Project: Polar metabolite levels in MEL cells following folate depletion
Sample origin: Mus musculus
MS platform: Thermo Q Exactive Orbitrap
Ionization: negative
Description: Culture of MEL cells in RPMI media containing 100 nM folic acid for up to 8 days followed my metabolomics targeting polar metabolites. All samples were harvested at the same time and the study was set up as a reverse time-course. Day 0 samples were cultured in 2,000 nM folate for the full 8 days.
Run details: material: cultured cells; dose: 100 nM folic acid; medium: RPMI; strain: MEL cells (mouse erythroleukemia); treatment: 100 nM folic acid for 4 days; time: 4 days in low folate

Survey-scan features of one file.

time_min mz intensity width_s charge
1.47 94.951 2.5e4 34 -
1.50 275.169 2.8e4 18 -
1.57 579.358 1.2e5 7 -
1.59 832.519 5.1e5 11 -
1.59 909.557 5.1e5 13 1
1.59 806.504 5.0e5 11 1
1.59 810.538 4.3e5 13 1
1.59 791.494 4.0e5 9 1
1.59 465.306 3.8e5 10 1
1.59 463.266 3.5e5 9 2
1.59 416.762 2.6e5 7 2
1.59 403.755 2.5e5 7 2
1.59 719.493 2.5e5 10 -
1.59 843.526 2.4e5 7 1
1.59 771.525 2.3e5 9 1
1.59 817.509 2.0e5 10 1
1.59 402.747 1.4e5 6 -
1.59 404.763 1.3e5 7 2
1.59 769.509 1.2e5 7 1
1.59 566.351 1.2e5 7 -
1.59 797.540 1.2e5 12 1
1.59 845.540 1.1e5 9 -
1.59 580.366 9.6e4 10 2
1.59 388.787 8.7e4 10 -
1.59 847.552 8.7e4 10 -
1.59 743.492 8.5e4 9 -
1.59 474.259 8.5e4 7 -
1.59 804.489 7.4e4 6 -
1.59 871.542 7.1e4 10 -
1.59 96.171 7.0e4 6 -
1.59 593.373 7.0e4 7 2
1.59 717.477 7.0e4 10 -
1.59 91.061 6.6e4 7 -
1.59 841.510 6.2e4 6 -
1.59 91.059 5.3e4 6 -
1.59 83.061 4.9e4 7 -
1.59 423.754 4.4e4 9 -
1.62 945.363 4.8e5 7 1
1.62 782.505 4.7e5 13 1
1.62 833.523 4.7e5 11 -
1.62 732.487 4.7e5 13 1
1.62 462.258 4.7e5 9 2
1.62 857.526 4.4e5 13 1
1.62 784.520 3.6e5 13 1
1.62 881.526 3.2e5 11 1
1.62 449.250 3.0e5 9 2
1.62 786.537 2.9e5 17 1
1.62 461.250 2.3e5 9 2
1.62 907.541 2.2e5 11 1
1.62 761.523 2.0e5 16 -
1.62 415.754 1.9e5 7 2
1.62 391.755 1.7e5 7 -
1.62 379.754 1.7e5 11 2
1.62 480.761 1.5e5 7 -
1.62 448.243 1.5e5 9 2
1.62 390.747 1.4e5 9 2
1.62 855.511 1.3e5 10 -
1.62 365.739 1.3e5 7 -
1.62 417.770 1.2e5 9 -
1.62 856.516 1.2e5 9 -
1.62 450.258 1.2e5 10 -
1.62 378.747 1.1e5 11 -
1.62 780.489 1.1e5 9 1
1.62 392.762 1.0e5 14 -
1.62 880.519 7.3e4 9 -
1.62 435.235 7.3e4 7 -
1.62 830.504 5.9e4 9 -
1.62 813.556 5.3e4 10 -
1.64 758.505 3.4e5 14 1
1.64 536.506 2.6e5 14 1
1.64 393.375 1.9e5 11 1
1.64 534.490 1.7e5 11 1
1.64 488.759 1.5e5 14 2
1.64 854.600 9.9e4 19 1
1.64 351.328 8.1e4 7 -
1.64 445.370 6.8e4 9 -
1.64 381.233 6.8e4 10 -
1.64 852.584 6.7e4 16 -
1.66 762.515 4.9e5 14 1
1.66 367.360 4.7e5 13 1
1.66 911.571 3.7e5 14 1
1.66 866.563 3.1e5 14 1
1.66 859.541 3.0e5 13 1
1.66 339.328 3.0e5 11 1
1.66 892.578 2.2e5 13 1
1.66 720.501 1.9e5 14 1
1.66 337.312 1.7e5 11 -
1.66 311.296 1.6e5 14 -
1.66 828.582 1.4e5 16 -
1.66 894.592 1.4e5 13 1
1.66 363.328 1.3e5 9 -
1.66 311.100 1.3e5 14 -
1.66 273.128 1.2e5 9 -
1.66 673.486 1.2e5 33 1
1.66 645.454 9.7e4 24 -
1.66 314.079 8.6e4 13 -
1.66 307.196 7.7e4 11 -
1.66 779.535 7.1e4 10 -
1.66 802.568 6.6e4 10 -
1.66 315.076 6.5e4 9 -
1.66 873.557 6.2e4 9 -
1.66 710.481 5.6e4 9 -
1.66 373.298 5.2e4 10 -
1.66 461.366 5.0e4 7 -
1.66 94.069 4.4e4 6 -
1.69 806.598 5.3e5 33 1
1.69 861.557 5.3e5 14 1
1.69 887.570 4.9e5 16 1
1.69 790.530 4.9e5 14 1
1.69 760.522 4.6e5 16 -
1.69 868.578 4.4e5 13 1
1.69 313.079 4.4e5 14 -
1.69 842.563 4.0e5 14 1
1.69 778.568 4.0e5 24 1
1.69 804.583 3.6e5 17 1
1.69 722.519 3.3e5 16 1
1.69 736.498 3.3e5 14 1
1.69 816.546 2.9e5 16 1
1.69 806.561 2.9e5 16 1
1.69 309.281 2.5e5 11 1
1.69 840.548 1.8e5 14 1
1.69 724.534 1.7e5 16 1
1.69 750.552 1.5e5 16 1
1.69 812.553 1.4e5 14 -
1.69 716.529 1.3e5 20 -
1.69 804.546 1.2e5 16 1
1.69 353.202 1.1e5 23 -
1.69 688.498 1.0e5 20 -
1.69 353.344 8.5e4 10 -
1.69 743.548 8.0e4 13 -
1.69 91.178 7.8e4 17 -
1.69 88.063 7.7e4 14 -
1.69 555.276 7.5e4 11 -
1.69 571.169 7.4e4 10 -
1.69 421.228 7.3e4 19 -
1.69 88.062 7.0e4 13 -
1.69 618.587 6.6e4 16 -
1.69 297.281 6.3e4 11 -
1.69 166.041 6.1e4 10 -
1.69 700.503 5.9e4 9 -
1.69 826.566 5.8e4 11 -
1.69 697.485 5.7e4 10 -
1.69 661.449 5.5e4 7 -
1.69 856.613 5.4e4 11 -
1.69 562.524 5.0e4 9 -
1.69 90.953 4.1e4 7 -
1.71 303.234 2.5e5 11 1
1.71 714.513 2.0e5 17 1
1.71 327.234 2.0e5 11 -
1.71 870.594 1.9e5 16 1
1.71 832.613 1.9e5 24 1
1.71 832.577 1.7e5 19 1
1.71 830.598 1.6e5 17 1
1.71 689.479 1.5e5 11 1
1.71 417.360 1.5e5 11 -
1.71 329.250 1.4e5 11 -
1.71 307.265 1.3e5 11 -
1.71 305.249 1.3e5 11 -
1.71 671.468 1.2e5 16 1
1.71 663.464 1.1e5 11 -
1.71 700.534 1.0e5 32 -
1.71 742.544 1.0e5 17 -
1.71 509.290 9.9e4 11 -
1.71 698.519 8.8e4 21 -
1.71 483.276 8.2e4 11 -
1.71 814.530 8.0e4 10 -
1.71 395.391 7.8e4 13 -
1.71 305.217 7.8e4 10 -
1.71 329.307 7.1e4 16 -
1.71 435.959 6.9e4 7 -
1.71 90.954 5.5e4 9 -
1.71 726.550 5.5e4 13 -
1.71 91.177 5.2e4 14 -
1.74 279.234 2.4e5 13 -
1.74 277.185 1.9e5 11 -
1.74 644.603 1.8e5 19 1
1.74 415.344 1.6e5 13 -
1.74 778.531 1.2e5 19 -
1.74 313.276 9.7e4 14 -
1.74 295.265 8.4e4 13 -
1.74 699.500 7.2e4 26 -
1.74 339.165 7.2e4 7 -
1.74 874.624 5.3e4 14 -
1.76 128.036 4.3e5 151 -
1.76 297.244 1.8e5 14 -
1.76 390.241 1.6e5 13 -
1.76 343.171 1.5e5 13 -
1.76 436.246 1.3e5 10 -
1.76 291.201 1.3e5 14 -
1.76 301.218 1.0e5 13 -
1.76 218.987 9.7e4 7 -
1.76 325.149 9.5e4 7 -
1.76 295.156 7.8e4 42 -
1.76 182.989 6.0e4 40 -
1.76 413.240 5.7e4 13 -
1.78 280.953 2.3e5 7 -
1.78 388.157 2.2e5 14 1
1.78 524.301 1.8e5 17 1
1.78 248.081 1.6e5 14 -
1.78 646.618 1.5e5 17 1
1.78 643.293 1.2e5 14 1
1.78 361.134 9.9e4 7 -
1.78 528.275 9.5e4 13 -
1.78 255.248 9.3e4 9 -
1.78 823.586 6.7e4 19 -
1.78 359.282 6.2e4 14 -
1.78 341.181 5.8e4 7 -
1.81 291.125 5.0e5 14 2
1.81 219.176 3.8e5 24 -
1.81 221.155 2.9e5 17 1
1.81 223.029 2.6e5 14 -
1.81 621.309 2.3e5 17 1
1.81 239.130 2.2e5 11 -
1.81 240.059 2.1e5 9 -
1.81 269.213 2.1e5 13 -
1.81 522.285 1.8e5 13 -
1.81 241.057 1.4e5 10 -
1.81 763.568 1.0e5 29 -
1.81 497.273 7.8e4 13 -
1.81 361.298 7.7e4 13 -
1.81 447.136 6.6e4 11 -
1.81 623.325 6.5e4 14 -
1.81 132.930 6.0e4 37 -
1.81 468.240 4.8e4 14 -
1.81 335.224 4.4e4 9 -
1.83 297.148 5.4e5 9 -
1.83 271.229 4.7e5 13 1
1.83 309.172 4.3e5 13 1
1.83 619.293 2.5e5 16 1
1.83 236.106 2.4e5 13 -
1.83 299.203 1.2e5 11 -
1.83 481.248 1.1e5 26 2
1.83 220.147 9.8e4 14 -
1.83 568.271 9.7e4 14 -
1.83 279.161 8.8e4 32 -
1.83 645.309 8.6e4 13 -
1.83 570.381 8.3e4 22 -
1.83 195.140 8.3e4 12 -
1.83 341.162 7.3e4 11 -
1.83 207.140 7.1e4 17 -
1.83 323.151 7.1e4 7 -
1.83 313.240 6.9e4 14 -
1.83 307.156 6.0e4 30 -
1.83 494.255 5.5e4 22 -
1.83 285.244 5.1e4 7 -
1.83 241.182 5.0e4 13 -
1.83 311.224 4.9e4 13 -
1.83 285.135 4.6e4 17 -
1.86 584.360 4.2e5 22 1
1.86 571.292 3.7e5 17 1
1.86 168.990 3.0e5 6 -
1.86 467.280 2.4e5 20 1
1.86 212.980 1.6e5 6 -
1.86 211.135 1.4e5 14 -
1.86 235.171 9.0e4 24 -
1.86 236.097 8.6e4 6 -
1.86 569.276 8.6e4 14 -
1.86 462.300 7.8e4 16 -
1.86 223.135 7.3e4 20 -
1.86 500.280 6.3e4 11 -
1.86 281.151 5.8e4 150 -
1.86 237.150 5.3e4 20 -
1.86 617.277 4.5e4 10 -
1.88 478.296 3.8e5 19 1
1.88 496.270 2.9e5 16 -
1.88 436.285 2.6e5 20 -
1.88 163.062 2.6e5 11 -
1.88 435.253 1.7e5 20 -
1.88 482.255 1.5e5 26 -
1.88 480.312 1.4e5 19 -
1.88 423.290 1.3e5 19 -
1.88 193.091 1.3e5 7 -
1.88 595.292 8.5e4 14 -
1.88 288.128 7.2e4 6 -
1.88 192.083 7.1e4 7 -
1.88 235.134 6.9e4 19 -
1.88 285.208 6.8e4 29 -
1.88 540.332 6.8e4 17 -
1.88 628.330 6.7e4 13 -
1.88 377.235 6.7e4 9 -
1.88 244.138 6.5e4 7 -
1.88 255.125 6.2e4 26 -
1.88 197.119 5.9e4 7 -
1.88 243.197 5.8e4 7 -
1.88 456.240 5.3e4 13 -
1.88 315.255 5.3e4 10 -
1.88 311.151 4.6e4 17 -
1.90 282.208 4.5e5 10 1
1.90 452.280 3.3e5 19 -
1.90 329.235 1.4e5 13 -
1.90 580.329 9.9e4 16 -
1.90 353.235 9.4e4 10 -
1.90 601.329 8.3e4 17 -
1.90 329.192 7.6e4 10 -
1.90 209.155 5.4e4 10 -
1.90 204.089 5.4e4 30 -
1.90 351.219 5.3e4 10 -
1.90 241.073 5.0e4 7 -
1.90 379.250 4.9e4 9 -
1.90 229.145 4.7e4 22 -
1.90 257.140 4.4e4 13 -
1.90 134.895 4.3e4 33 -
1.93 253.145 2.7e5 12 -
1.93 464.316 1.8e5 23 -
1.93 395.258 1.7e5 22 1
1.93 470.256 8.8e4 29 -
1.93 407.222 7.5e4 20 -
1.93 209.095 7.5e4 6 -
1.93 220.179 6.4e4 37 -
1.93 421.274 5.5e4 12 -
1.93 148.026 3.9e4 29 -
1.95 542.348 5.4e5 20 1
1.95 409.238 3.1e5 19 1
1.95 554.313 2.9e5 17 1
1.95 568.365 1.9e5 20 -
1.95 268.192 1.1e5 9 -
1.95 438.301 7.8e4 17 -
1.95 437.288 6.9e4 16 -
1.95 604.328 6.7e4 14 -
1.95 213.150 6.7e4 30 -
1.95 199.135 6.3e4 33 -
1.95 570.344 5.7e4 13 -
1.95 466.332 5.1e4 19 -
1.95 191.108 4.9e4 17 -
1.95 469.295 4.3e4 16 -
1.95 138.988 4.0e4 9 -
1.95 787.539 3.5e4 9 -
1.98 166.041 5.2e5 9 -
1.98 149.010 2.2e5 9 -
1.98 281.060 1.2e5 10 -
1.98 274.125 9.8e4 7 -
1.98 185.075 9.3e4 9 -
1.98 450.264 8.8e4 16 -
1.98 258.118 8.6e4 17 -
1.98 270.208 7.3e4 9 -
1.98 453.283 7.2e4 19 -
1.98 183.140 6.4e4 12 -
1.98 287.224 5.8e4 10 -
1.98 225.150 5.3e4 25 -
1.98 319.214 4.5e4 7 -
1.98 227.166 4.1e4 7 -
2.00 228.197 5.6e5 10 1
2.00 270.118 4.7e5 10 1
2.00 221.083 2.9e5 9 -
2.00 202.091 2.7e5 7 -
2.00 528.296 2.5e5 16 1
2.00 163.113 1.3e5 23 -
2.00 155.108 1.3e5 19 -
2.00 482.757 9.9e4 19 -
2.00 149.098 8.8e4 10 -
2.00 381.206 7.5e4 16 -
2.00 153.093 7.5e4 19 -
2.00 215.166 5.2e4 6 -
2.00 542.312 5.1e4 13 -
2.02 214.182 1.3e5 9 -
2.02 177.093 1.1e5 10 -
2.02 169.124 1.0e5 19 -
2.02 238.109 8.1e4 44 -
2.02 959.027 7.4e4 16 -
2.02 193.087 3.3e4 13 -
2.05 240.161 3.8e5 12 -
2.05 283.192 2.9e5 14 1
2.05 301.158 1.6e5 16 -
2.05 178.067 1.0e5 10 -
2.05 199.044 9.8e4 6 -
2.05 834.628 4.1e4 39 -
2.05 145.015 3.9e4 13 -
2.07 89.043 2.7e5 9 -
2.07 185.119 1.1e5 19 -
2.07 163.077 6.1e4 12 -
2.10 195.103 4.5e5 9 -
2.10 151.113 4.0e5 7 -
2.10 141.093 2.6e5 10 -
2.10 239.093 2.1e5 10 -
2.10 291.182 1.5e5 9 -
2.10 303.139 1.2e5 7 -
2.10 331.141 1.0e5 12 -
2.10 139.077 8.1e4 13 -
2.10 425.233 7.7e4 13 -
2.10 167.108 7.5e4 25 -
2.10 145.124 6.8e4 9 -
2.10 256.102 6.7e4 7 -
2.10 958.525 5.9e4 22 -
2.10 301.203 3.7e4 7 -
2.10 250.146 3.7e4 9 -
2.10 112.999 3.6e4 9 -
2.12 188.076 1.3e5 6 -
2.12 277.156 1.1e5 7 -
2.12 213.114 8.4e4 15 -
2.12 109.041 8.0e4 145 -
2.12 106.041 7.3e4 19 -
2.12 873.677 4.1e4 98 -
2.12 140.072 3.3e4 92 -
2.14 228.161 2.7e5 7 -
2.14 243.172 2.5e5 7 -
2.14 524.245 1.5e5 9 -
2.14 125.061 3.6e4 20 -
2.14 253.109 3.1e4 6 -
2.17 171.103 3.5e5 14 -
2.17 378.243 2.7e5 12 1
